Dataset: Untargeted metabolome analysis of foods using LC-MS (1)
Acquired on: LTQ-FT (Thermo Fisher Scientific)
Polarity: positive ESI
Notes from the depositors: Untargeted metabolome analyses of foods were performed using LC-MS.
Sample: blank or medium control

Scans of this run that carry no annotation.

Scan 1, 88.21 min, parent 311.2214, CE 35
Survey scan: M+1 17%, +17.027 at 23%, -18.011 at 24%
293.2686 (1.00)
275.3413 (0.18)
283.3241 (0.08)
255.1895 (0.04)
269.2391 (0.04)
270.2344 (0.03)
110.0773 (0.03)
209.1718 (0.03)
252.9149 (0.02)
135.0172 (0.02)
193.0766 (0.02)
264.1593 (0.02)

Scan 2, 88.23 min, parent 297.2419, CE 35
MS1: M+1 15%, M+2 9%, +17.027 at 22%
279.1862 (1.00)
239.1260 (0.12)
251.2226 (0.08)
196.9702 (0.08)
261.2241 (0.07)
237.1921 (0.05)
225.1561 (0.04)
233.2173 (0.04)
183.0475 (0.03)
211.0774 (0.03)
123.0939 (0.02)
221.1521 (0.02)

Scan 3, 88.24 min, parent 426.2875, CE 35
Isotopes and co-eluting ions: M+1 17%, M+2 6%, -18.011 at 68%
408.2108 (1.00)
409.4453 (0.23)
407.0726 (0.20)
335.0744 (0.19)
390.6896 (0.15)
372.4601 (0.10)
357.1041 (0.10)
312.2032 (0.10)
339.4062 (0.09)
250.2733 (0.08)
369.3721 (0.08)
380.7717 (0.07)
284.1377 (0.07)
201.2420 (0.06)
300.2369 (0.06)
183.0695 (0.06)
417.4782 (0.06)
229.2264 (0.05)
375.9875 (0.05)
138.8518 (0.05)
281.3539 (0.05)
191.1807 (0.05)

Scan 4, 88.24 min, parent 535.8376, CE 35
517.0084 (1.00)
507.1371 (0.80)
359.2763 (0.62)
406.3776 (0.62)
444.0931 (0.53)
494.3630 (0.49)
169.1330 (0.49)
378.3915 (0.47)
459.5004 (0.40)
461.0078 (0.37)
478.4427 (0.32)
252.9534 (0.32)
434.4360 (0.31)
243.2507 (0.29)
475.3785 (0.27)
205.0926 (0.25)
213.0829 (0.22)
391.4799 (0.16)
486.4045 (0.16)
518.5072 (0.10)

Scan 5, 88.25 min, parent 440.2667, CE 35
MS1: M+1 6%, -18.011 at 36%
422.1342 (1.00)
386.3462 (0.93)
399.1155 (0.49)
273.1882 (0.44)
404.9734 (0.41)
305.3723 (0.38)
386.9541 (0.37)
423.0749 (0.31)
278.1540 (0.25)
373.0820 (0.19)
322.0483 (0.17)
368.0324 (0.17)
277.2546 (0.14)
296.2629 (0.14)
161.0659 (0.11)

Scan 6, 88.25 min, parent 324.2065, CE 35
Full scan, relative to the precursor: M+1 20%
268.2286 (1.00)

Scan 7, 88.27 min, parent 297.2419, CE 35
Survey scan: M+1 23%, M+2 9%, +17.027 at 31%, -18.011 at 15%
279.1758 (1.00)
239.2067 (0.07)
261.2276 (0.07)
225.2533 (0.06)
197.0612 (0.05)
233.1995 (0.04)
237.1646 (0.04)
251.1258 (0.03)
243.2149 (0.03)
203.1789 (0.02)
213.0628 (0.02)
123.0480 (0.02)
182.9861 (0.02)
211.0026 (0.02)

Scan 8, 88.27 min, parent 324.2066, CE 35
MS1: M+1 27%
268.1585 (1.00)
212.2499 (0.05)

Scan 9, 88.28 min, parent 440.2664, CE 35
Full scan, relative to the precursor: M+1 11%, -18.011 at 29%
422.1074 (1.00)
404.8496 (0.45)
315.1908 (0.40)
353.4154 (0.26)
425.3062 (0.26)
421.4287 (0.24)
263.2025 (0.22)
203.2484 (0.18)
355.3032 (0.18)
388.4010 (0.17)
295.2384 (0.16)
277.1886 (0.16)
247.1083 (0.16)
390.7809 (0.15)
287.2622 (0.14)
396.0844 (0.14)
195.0476 (0.12)
279.7102 (0.12)
394.2080 (0.12)
422.8185 (0.11)
273.2663 (0.11)
399.1965 (0.11)

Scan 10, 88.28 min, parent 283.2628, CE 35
265.1318 (1.00)
247.2357 (0.16)
225.1682 (0.13)
163.0151 (0.10)
148.9904 (0.06)
176.8708 (0.04)
95.0200 (0.04)
157.1443 (0.04)
88.9089 (0.04)
115.0474 (0.03)
266.0385 (0.03)
178.9717 (0.03)
134.8821 (0.03)
227.0986 (0.03)
190.9559 (0.03)
133.0022 (0.03)
255.2719 (0.03)
237.2522 (0.02)
109.0481 (0.02)
139.0262 (0.02)

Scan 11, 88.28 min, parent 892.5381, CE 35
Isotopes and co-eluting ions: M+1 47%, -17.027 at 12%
875.3773 (1.00)
876.4108 (0.44)
373.3007 (0.12)
655.3556 (0.05)
831.0580 (0.04)
374.0720 (0.04)
417.2397 (0.04)
425.4403 (0.03)
551.2531 (0.03)
315.3432 (0.02)
397.2448 (0.02)
725.0153 (0.02)
813.3409 (0.02)
490.0956 (0.02)
636.3574 (0.02)
769.3271 (0.02)

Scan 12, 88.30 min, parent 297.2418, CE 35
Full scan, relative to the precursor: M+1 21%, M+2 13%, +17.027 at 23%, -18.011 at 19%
279.1754 (1.00)
239.1003 (0.09)
251.1428 (0.08)
196.9232 (0.05)
221.0906 (0.05)
151.0974 (0.03)
225.1900 (0.03)
189.0475 (0.03)
254.9867 (0.03)
213.2472 (0.03)
233.1152 (0.03)
183.0704 (0.02)
237.2123 (0.02)
112.9911 (0.02)

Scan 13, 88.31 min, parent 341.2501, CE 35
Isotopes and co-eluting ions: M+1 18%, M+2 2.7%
323.3082 (1.00)
299.3435 (0.06)
143.0651 (0.02)
135.0714 (0.02)

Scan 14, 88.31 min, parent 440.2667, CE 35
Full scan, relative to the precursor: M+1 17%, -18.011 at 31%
422.2319 (1.00)
423.3779 (0.73)
394.2898 (0.53)
403.9252 (0.51)
353.1858 (0.43)
313.2253 (0.38)
386.6819 (0.36)
387.3569 (0.30)
389.1390 (0.22)
205.1592 (0.15)
167.1881 (0.13)
239.1374 (0.13)
357.6758 (0.11)
142.8422 (0.08)

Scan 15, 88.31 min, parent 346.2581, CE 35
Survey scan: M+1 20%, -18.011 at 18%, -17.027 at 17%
328.3754 (1.00)
279.2850 (0.64)
329.1870 (0.30)
253.2518 (0.21)
150.9947 (0.19)
304.9006 (0.17)
183.1122 (0.16)
293.3426 (0.15)
209.1000 (0.12)
153.9095 (0.12)
175.1039 (0.08)
300.3571 (0.08)
139.0302 (0.08)
217.2259 (0.08)
164.9752 (0.07)
180.9510 (0.06)
282.9401 (0.06)
250.7320 (0.06)
227.1938 (0.05)
169.1319 (0.05)
331.0310 (0.04)
204.1198 (0.04)

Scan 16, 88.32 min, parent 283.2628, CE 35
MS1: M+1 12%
265.2640 (1.00)
247.1769 (0.52)
121.0759 (0.17)
135.0911 (0.16)
225.0496 (0.16)
177.0998 (0.12)
107.1259 (0.11)
191.2002 (0.09)
208.9921 (0.06)
212.9530 (0.06)
149.1112 (0.05)
183.0802 (0.05)
199.2539 (0.05)
163.2132 (0.05)
195.1011 (0.04)
97.1036 (0.03)
167.0288 (0.03)
156.9217 (0.03)
137.0637 (0.03)
164.9780 (0.03)
150.9286 (0.03)
175.2158 (0.03)

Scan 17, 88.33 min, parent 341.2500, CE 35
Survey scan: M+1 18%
323.2756 (1.00)
247.1743 (0.04)
305.2120 (0.04)
157.0010 (0.03)

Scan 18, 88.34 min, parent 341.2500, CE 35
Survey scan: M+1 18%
325.2808 (1.00)
307.7315 (0.07)
326.3058 (0.06)
294.2362 (0.05)
147.0913 (0.04)
297.2713 (0.03)
175.2081 (0.03)
185.0667 (0.02)

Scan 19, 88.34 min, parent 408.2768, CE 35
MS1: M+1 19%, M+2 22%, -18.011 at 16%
389.9629 (1.00)
391.3683 (0.53)
348.8724 (0.44)
373.0560 (0.39)
323.2107 (0.37)
355.3751 (0.21)
337.3683 (0.20)
331.6730 (0.20)
350.2859 (0.19)
367.3138 (0.18)
341.1324 (0.17)
217.1236 (0.16)
376.8388 (0.16)
235.1118 (0.16)
359.0181 (0.15)
343.1308 (0.14)
318.8192 (0.14)
300.9575 (0.14)
144.8933 (0.13)
264.1320 (0.12)
239.0708 (0.12)
167.1770 (0.11)

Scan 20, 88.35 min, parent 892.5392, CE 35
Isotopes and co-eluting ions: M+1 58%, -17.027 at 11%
876.2123 (1.00)
875.2437 (0.40)
834.7643 (0.36)
309.1648 (0.32)
299.2502 (0.17)
353.1654 (0.13)
341.3312 (0.10)
496.5112 (0.08)
417.1292 (0.07)
727.8938 (0.07)
771.2263 (0.06)
373.2078 (0.04)
398.4118 (0.04)

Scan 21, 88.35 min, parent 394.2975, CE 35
376.3242 (1.00)
359.0921 (0.53)
279.2889 (0.50)
252.1964 (0.49)
363.4461 (0.42)
196.9713 (0.40)
157.0356 (0.37)
335.2335 (0.37)
358.0932 (0.36)
138.8412 (0.35)
191.1653 (0.33)
266.1079 (0.29)
229.1794 (0.27)
362.7689 (0.27)
185.2173 (0.27)
377.0181 (0.25)
244.1715 (0.22)
348.3118 (0.16)
349.3487 (0.15)
353.3726 (0.15)
340.2621 (0.12)
274.2999 (0.12)

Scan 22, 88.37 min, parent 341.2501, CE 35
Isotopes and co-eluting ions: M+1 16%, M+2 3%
323.2910 (1.00)
305.3299 (0.05)
247.3132 (0.04)
156.9710 (0.03)
135.0167 (0.02)
223.0874 (0.02)

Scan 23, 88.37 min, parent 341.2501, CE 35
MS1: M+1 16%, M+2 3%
325.2430 (1.00)
301.2007 (0.07)
307.1879 (0.05)
247.1710 (0.03)
137.1429 (0.02)
283.3260 (0.02)
231.0440 (0.02)

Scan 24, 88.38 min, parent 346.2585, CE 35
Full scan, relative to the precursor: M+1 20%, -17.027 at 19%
328.2907 (1.00)
329.1259 (0.62)
227.1348 (0.44)
168.9911 (0.35)
297.0805 (0.34)
310.2782 (0.28)
275.2313 (0.27)
293.2752 (0.22)
311.0718 (0.21)
236.9780 (0.17)
269.1959 (0.17)
151.1222 (0.16)
141.0334 (0.14)
315.2167 (0.14)
239.1371 (0.13)
149.1361 (0.13)
303.0891 (0.11)
219.0026 (0.11)
133.0182 (0.10)
209.0228 (0.10)
205.1394 (0.08)
143.0648 (0.08)

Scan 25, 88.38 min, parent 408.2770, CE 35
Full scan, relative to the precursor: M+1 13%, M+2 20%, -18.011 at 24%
390.3180 (1.00)
359.2047 (0.40)
285.3282 (0.26)
343.3449 (0.25)
351.4349 (0.22)
265.1812 (0.21)
308.2165 (0.20)
377.3219 (0.19)
358.3272 (0.17)
391.0448 (0.16)
381.4354 (0.15)
286.2502 (0.12)
273.2406 (0.11)
267.1834 (0.10)
282.0755 (0.09)
180.8820 (0.09)
147.0209 (0.09)
257.0688 (0.08)
354.0349 (0.07)
165.1911 (0.07)
214.9931 (0.07)
157.0084 (0.06)

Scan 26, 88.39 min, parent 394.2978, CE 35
376.3000 (1.00)
377.2365 (0.50)
341.2886 (0.30)
353.0887 (0.20)
308.9906 (0.16)
293.2361 (0.12)
279.0627 (0.11)
359.1544 (0.11)
344.9307 (0.11)
235.2161 (0.11)
340.2699 (0.10)
320.0687 (0.09)
366.7716 (0.09)
283.0881 (0.07)
363.9388 (0.07)
254.9579 (0.07)
199.0238 (0.06)
348.0193 (0.06)
229.2866 (0.06)
296.0953 (0.06)
379.3147 (0.06)
270.3106 (0.06)

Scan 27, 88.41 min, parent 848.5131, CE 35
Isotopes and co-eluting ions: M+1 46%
831.4833 (1.00)
727.4509 (0.75)
352.9905 (0.17)
637.0313 (0.17)
550.0234 (0.15)
844.9398 (0.14)
309.1102 (0.13)
515.2061 (0.12)
544.4006 (0.11)
489.3600 (0.11)
680.8932 (0.11)
699.3060 (0.10)
593.6460 (0.08)
787.1917 (0.06)
784.3688 (0.05)
401.0190 (0.05)
311.3270 (0.03)
417.1342 (0.03)

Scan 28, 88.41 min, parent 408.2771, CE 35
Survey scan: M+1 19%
390.3235 (1.00)
391.2135 (0.35)
359.1074 (0.26)
341.0804 (0.24)
362.2969 (0.18)
126.8699 (0.09)
371.1429 (0.07)
343.2537 (0.07)
334.1722 (0.06)
399.3940 (0.06)
281.2280 (0.06)
158.9411 (0.06)
209.1366 (0.06)
132.8979 (0.06)
177.0949 (0.05)
354.9981 (0.05)
319.2209 (0.05)
287.0461 (0.05)
372.9776 (0.05)
183.0642 (0.05)
170.1449 (0.04)
380.3828 (0.04)

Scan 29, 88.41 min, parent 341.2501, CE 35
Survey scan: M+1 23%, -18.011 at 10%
325.2449 (1.00)
307.1677 (0.06)
108.9519 (0.05)
265.0836 (0.02)

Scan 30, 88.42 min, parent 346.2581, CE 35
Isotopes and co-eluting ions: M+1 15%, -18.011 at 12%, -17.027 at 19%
328.1843 (1.00)
279.2878 (0.78)
329.1158 (0.48)
293.2317 (0.45)
150.9269 (0.27)
152.9187 (0.20)
227.2627 (0.19)
199.2563 (0.19)
209.1935 (0.18)
261.1738 (0.18)
314.9945 (0.16)
181.1371 (0.16)
154.8648 (0.15)
169.1241 (0.14)
134.9552 (0.14)
165.0847 (0.13)
206.9184 (0.12)
224.9306 (0.11)
148.8904 (0.11)
310.9929 (0.10)
243.1549 (0.09)
253.1498 (0.09)

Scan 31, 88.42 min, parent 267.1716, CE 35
210.8927 (1.00)
154.8748 (0.34)
249.1279 (0.15)
98.9473 (0.10)
239.2000 (0.03)
150.8112 (0.02)

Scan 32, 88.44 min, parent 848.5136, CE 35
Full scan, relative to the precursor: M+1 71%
831.4174 (1.00)
690.2517 (0.10)
549.3342 (0.09)
727.8964 (0.09)
260.9290 (0.08)
636.9611 (0.08)
441.1293 (0.06)
726.9892 (0.05)
445.2661 (0.04)
820.6028 (0.04)
397.0736 (0.03)
373.3677 (0.03)
383.7374 (0.03)
326.6929 (0.02)

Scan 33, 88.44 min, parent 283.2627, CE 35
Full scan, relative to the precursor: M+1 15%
265.2173 (1.00)
247.2065 (0.31)
225.1506 (0.27)
239.2504 (0.17)
151.0315 (0.14)
101.0094 (0.10)
94.9767 (0.09)
163.1549 (0.06)
125.1612 (0.06)
176.8298 (0.05)
149.0356 (0.05)
109.0147 (0.05)
185.1440 (0.04)
110.9745 (0.04)
121.0574 (0.03)
134.9975 (0.03)
169.0823 (0.03)
266.3016 (0.03)
155.1044 (0.03)
82.9506 (0.03)
223.1060 (0.03)
236.9952 (0.02)

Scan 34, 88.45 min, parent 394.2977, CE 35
349.6985 (1.00)
376.0317 (0.60)
357.8159 (0.53)
257.1553 (0.37)
187.2082 (0.26)
175.1226 (0.25)
362.4480 (0.20)

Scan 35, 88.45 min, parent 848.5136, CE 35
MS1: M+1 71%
831.3985 (1.00)
832.5072 (0.92)
373.0696 (0.19)
638.4318 (0.11)
593.5005 (0.08)
727.2194 (0.08)
401.2393 (0.06)
311.3729 (0.06)
813.2365 (0.06)
507.3936 (0.05)
265.7221 (0.05)
640.3004 (0.05)
787.6999 (0.05)
829.0173 (0.04)
728.6215 (0.04)
254.8965 (0.04)
700.5876 (0.04)
529.3359 (0.04)
735.3483 (0.04)
462.3359 (0.04)
309.2595 (0.04)
594.4153 (0.04)

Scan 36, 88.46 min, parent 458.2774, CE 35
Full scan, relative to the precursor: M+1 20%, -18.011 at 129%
440.1484 (1.00)
441.1690 (0.27)
342.3126 (0.20)
391.3020 (0.16)
412.3028 (0.13)
395.1098 (0.12)
364.2878 (0.10)
174.9635 (0.09)
252.0935 (0.08)
423.4418 (0.08)
422.8271 (0.04)

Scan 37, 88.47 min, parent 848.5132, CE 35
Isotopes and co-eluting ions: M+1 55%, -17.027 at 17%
831.2510 (1.00)
373.3292 (0.07)
727.5010 (0.05)
743.4727 (0.04)
593.0761 (0.04)
637.1786 (0.04)
312.9020 (0.03)
744.4171 (0.03)
549.3996 (0.02)
401.0872 (0.02)
521.9184 (0.02)
786.7477 (0.02)

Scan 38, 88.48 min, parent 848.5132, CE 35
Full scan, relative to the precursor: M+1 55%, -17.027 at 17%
831.2661 (1.00)
832.3455 (0.68)
787.4377 (0.08)
373.0245 (0.07)
417.0305 (0.07)
743.4534 (0.06)
683.2257 (0.06)
728.2639 (0.04)
744.2618 (0.04)
727.2318 (0.04)
418.0942 (0.04)
376.1097 (0.04)
612.5485 (0.04)
397.4136 (0.03)
506.3531 (0.03)
549.2702 (0.03)
309.2890 (0.03)
441.8330 (0.03)
725.2228 (0.03)
353.0031 (0.03)
490.2227 (0.02)
567.2787 (0.02)

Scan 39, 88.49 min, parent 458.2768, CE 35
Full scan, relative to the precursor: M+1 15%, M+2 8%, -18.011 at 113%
440.1835 (1.00)
412.5021 (0.31)
343.4245 (0.24)
411.8038 (0.22)
195.2493 (0.21)
206.9164 (0.20)
192.9010 (0.17)
399.1876 (0.14)
417.2113 (0.14)
423.3053 (0.13)
255.0488 (0.12)
369.7578 (0.10)
297.2857 (0.09)
182.8933 (0.09)
252.2310 (0.09)
263.1312 (0.09)
428.9675 (0.09)
185.1570 (0.07)
211.0670 (0.07)
251.0658 (0.07)
441.1024 (0.07)
291.8717 (0.07)

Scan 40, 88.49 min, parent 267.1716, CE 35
210.9098 (1.00)
154.8944 (0.23)
249.1143 (0.11)
98.8751 (0.07)

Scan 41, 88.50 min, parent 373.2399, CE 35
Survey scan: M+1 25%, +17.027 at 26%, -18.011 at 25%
355.3245 (1.00)
281.0898 (0.20)
279.2238 (0.10)
173.0702 (0.08)
337.3496 (0.07)
271.2329 (0.06)
215.1296 (0.05)
227.0363 (0.04)
241.0992 (0.04)
364.2210 (0.04)
153.1953 (0.04)
273.2175 (0.04)
339.2710 (0.04)
189.1825 (0.03)
283.6943 (0.03)
199.0120 (0.03)
356.0063 (0.03)
169.0839 (0.03)
191.0361 (0.02)
314.9055 (0.02)

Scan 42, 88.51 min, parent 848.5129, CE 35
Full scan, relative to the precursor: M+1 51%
831.2690 (1.00)
832.1635 (0.55)
568.3754 (0.13)
728.4728 (0.12)
808.0858 (0.08)
353.0599 (0.08)
727.1536 (0.07)
309.1873 (0.07)
772.5568 (0.07)
594.6266 (0.07)
593.6756 (0.06)
418.2165 (0.06)
703.2015 (0.05)
814.1401 (0.05)
638.3145 (0.04)
404.2297 (0.04)
372.8445 (0.04)
656.3609 (0.04)
269.1743 (0.04)
314.2802 (0.04)
265.1161 (0.04)
787.4644 (0.03)

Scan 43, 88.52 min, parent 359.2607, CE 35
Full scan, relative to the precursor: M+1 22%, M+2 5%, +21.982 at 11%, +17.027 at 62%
341.2600 (1.00)
251.2808 (0.25)
265.1121 (0.11)
201.7655 (0.03)
312.9971 (0.02)

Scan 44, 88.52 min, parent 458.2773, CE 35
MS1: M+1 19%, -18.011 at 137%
440.0742 (1.00)
441.2206 (0.32)
205.1132 (0.18)
412.0485 (0.18)
399.2572 (0.17)
421.2957 (0.16)
390.2184 (0.14)
339.2728 (0.12)
297.0670 (0.10)
274.0379 (0.10)
377.1605 (0.09)
417.4075 (0.08)
422.1758 (0.08)
413.3373 (0.07)
132.8782 (0.07)
366.1438 (0.07)
422.8946 (0.07)
320.8867 (0.06)
372.0884 (0.06)
405.4890 (0.05)
369.1513 (0.05)
334.2779 (0.05)

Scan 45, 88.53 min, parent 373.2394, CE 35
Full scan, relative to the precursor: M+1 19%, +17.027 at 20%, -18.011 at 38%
355.1179 (1.00)
279.3296 (0.22)
281.2086 (0.11)
320.2316 (0.09)
265.1010 (0.07)
197.1019 (0.07)
285.7432 (0.07)
211.2527 (0.06)
332.0279 (0.05)
339.3684 (0.05)
356.4297 (0.05)
241.0706 (0.05)
203.1351 (0.05)
341.3991 (0.05)
313.1698 (0.05)
329.2725 (0.05)
324.1683 (0.04)
227.2331 (0.04)
249.3105 (0.04)
357.1013 (0.04)
337.4165 (0.03)
299.2864 (0.03)

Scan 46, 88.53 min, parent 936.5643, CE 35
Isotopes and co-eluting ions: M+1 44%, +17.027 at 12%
875.1651 (1.00)
919.1122 (0.77)
815.5064 (0.75)
266.3065 (0.62)

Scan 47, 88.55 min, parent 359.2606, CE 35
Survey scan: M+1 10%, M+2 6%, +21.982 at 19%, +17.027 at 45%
341.2635 (1.00)
265.3186 (0.07)
323.3893 (0.03)
173.1007 (0.02)

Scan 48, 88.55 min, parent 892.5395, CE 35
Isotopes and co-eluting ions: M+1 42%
875.4460 (1.00)
771.5305 (0.17)
373.1912 (0.13)
764.5096 (0.11)
267.1812 (0.09)
674.4003 (0.09)
452.5071 (0.09)
874.7931 (0.08)
769.4363 (0.06)
856.9742 (0.05)
311.2545 (0.05)
417.1541 (0.05)
832.6075 (0.04)
655.6652 (0.03)
593.5378 (0.02)

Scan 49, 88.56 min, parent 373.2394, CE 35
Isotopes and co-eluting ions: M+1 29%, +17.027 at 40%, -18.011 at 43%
355.2858 (1.00)
279.2328 (0.11)
214.9458 (0.06)
196.9265 (0.05)
162.9555 (0.05)
265.0544 (0.05)
337.2222 (0.04)
356.3051 (0.04)
219.2343 (0.03)
207.1555 (0.03)
201.2216 (0.03)
342.2948 (0.03)
243.2853 (0.03)
297.0421 (0.02)
119.1474 (0.02)
239.2827 (0.02)

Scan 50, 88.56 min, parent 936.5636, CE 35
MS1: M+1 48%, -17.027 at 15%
919.4054 (1.00)
373.1435 (0.24)
463.0524 (0.16)
655.4891 (0.13)
815.1239 (0.09)
396.8875 (0.08)
461.0084 (0.07)
523.2506 (0.07)
327.2726 (0.07)
422.1990 (0.07)
617.2335 (0.06)
545.9651 (0.06)
815.9429 (0.06)
313.2213 (0.05)
917.6840 (0.05)
831.9862 (0.05)
477.3879 (0.04)
440.8704 (0.04)
385.2236 (0.04)
725.1422 (0.04)
309.0047 (0.04)
679.1891 (0.03)

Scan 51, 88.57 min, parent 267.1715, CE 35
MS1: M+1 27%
210.9703 (1.00)
249.1835 (0.14)
154.9267 (0.12)
98.9138 (0.08)
123.0635 (0.02)

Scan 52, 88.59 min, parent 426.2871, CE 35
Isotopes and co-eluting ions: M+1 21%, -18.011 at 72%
408.1908 (1.00)
409.3017 (0.41)
281.1650 (0.17)
370.0267 (0.14)
147.1112 (0.14)
390.3374 (0.14)
226.8518 (0.12)
358.7010 (0.12)
379.0351 (0.12)
368.4444 (0.10)
196.8884 (0.10)
199.0558 (0.09)
187.0310 (0.09)
398.7870 (0.09)
122.9093 (0.08)
191.1116 (0.08)
312.2847 (0.07)
384.9209 (0.07)
279.0985 (0.07)
328.2967 (0.06)
380.9623 (0.05)
214.0983 (0.04)

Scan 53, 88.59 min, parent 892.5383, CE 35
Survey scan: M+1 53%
875.4151 (1.00)
771.4257 (0.29)
874.7823 (0.28)
373.3561 (0.27)
797.4691 (0.12)
579.3306 (0.10)
803.7820 (0.07)
329.3280 (0.07)
309.1784 (0.06)
724.0826 (0.06)
417.0593 (0.05)
549.4609 (0.04)
489.4078 (0.04)
636.2665 (0.04)
593.2093 (0.04)
397.1994 (0.04)
738.7908 (0.03)
505.4370 (0.03)
358.8007 (0.03)
419.1050 (0.03)
463.5683 (0.02)
415.2927 (0.02)

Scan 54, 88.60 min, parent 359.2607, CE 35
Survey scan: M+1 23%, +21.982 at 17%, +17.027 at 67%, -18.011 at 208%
341.3793 (1.00)
251.2161 (0.26)
265.2152 (0.10)
340.7076 (0.10)
247.2315 (0.05)
323.2115 (0.04)
233.1672 (0.04)
315.1373 (0.03)
317.8312 (0.02)

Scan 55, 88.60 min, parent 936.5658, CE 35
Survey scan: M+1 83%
919.3864 (1.00)
373.1142 (0.22)
626.4297 (0.10)
892.5135 (0.09)
790.7170 (0.09)
329.0181 (0.08)
419.2167 (0.08)
787.2753 (0.07)
786.1855 (0.06)
815.6127 (0.06)
559.8693 (0.06)
681.3721 (0.06)
873.0645 (0.06)
655.0535 (0.05)
734.2201 (0.04)
485.4151 (0.04)
875.3159 (0.04)
742.6442 (0.03)

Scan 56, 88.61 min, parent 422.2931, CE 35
403.7450 (1.00)
265.3114 (0.99)
404.3852 (0.92)
373.0331 (0.61)
405.1613 (0.59)
337.1164 (0.46)
391.3008 (0.45)
367.1391 (0.44)
198.9982 (0.41)
296.0212 (0.36)
381.1434 (0.35)
341.1201 (0.31)
351.3303 (0.30)
257.3195 (0.26)
178.8524 (0.26)
343.2734 (0.24)
358.1774 (0.24)
245.2453 (0.22)
357.0460 (0.22)
165.1361 (0.21)
355.2724 (0.21)
355.9839 (0.20)

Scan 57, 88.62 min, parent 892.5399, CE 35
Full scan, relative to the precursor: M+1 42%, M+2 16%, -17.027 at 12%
875.3563 (1.00)
549.3835 (0.09)
771.1557 (0.05)
681.2187 (0.04)
655.3889 (0.04)
837.0680 (0.04)
743.3113 (0.04)
787.5637 (0.03)
498.9996 (0.03)
611.5785 (0.02)
353.3273 (0.02)
699.4412 (0.02)
337.2191 (0.02)
413.3678 (0.02)

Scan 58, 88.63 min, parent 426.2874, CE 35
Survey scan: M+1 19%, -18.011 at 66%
408.3212 (1.00)
380.7648 (0.19)
281.2471 (0.19)
332.0656 (0.18)
385.1834 (0.17)
381.6623 (0.12)
372.6787 (0.11)
409.2345 (0.11)
364.2856 (0.10)
172.9434 (0.09)
293.8170 (0.08)
376.8277 (0.08)
139.0712 (0.07)
357.3307 (0.07)
379.4653 (0.06)
189.2308 (0.06)
154.9011 (0.06)
196.1202 (0.06)
395.1023 (0.06)
374.1989 (0.05)
363.0915 (0.05)
393.3484 (0.05)

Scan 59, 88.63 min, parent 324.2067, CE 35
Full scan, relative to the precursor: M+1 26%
268.2368 (1.00)
212.0760 (0.03)

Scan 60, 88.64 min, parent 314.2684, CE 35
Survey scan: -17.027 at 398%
297.1392 (1.00)
296.0952 (0.32)
279.1365 (0.14)
273.0342 (0.08)
283.2223 (0.06)
254.8514 (0.03)
286.2498 (0.03)
240.0078 (0.03)
269.1089 (0.02)
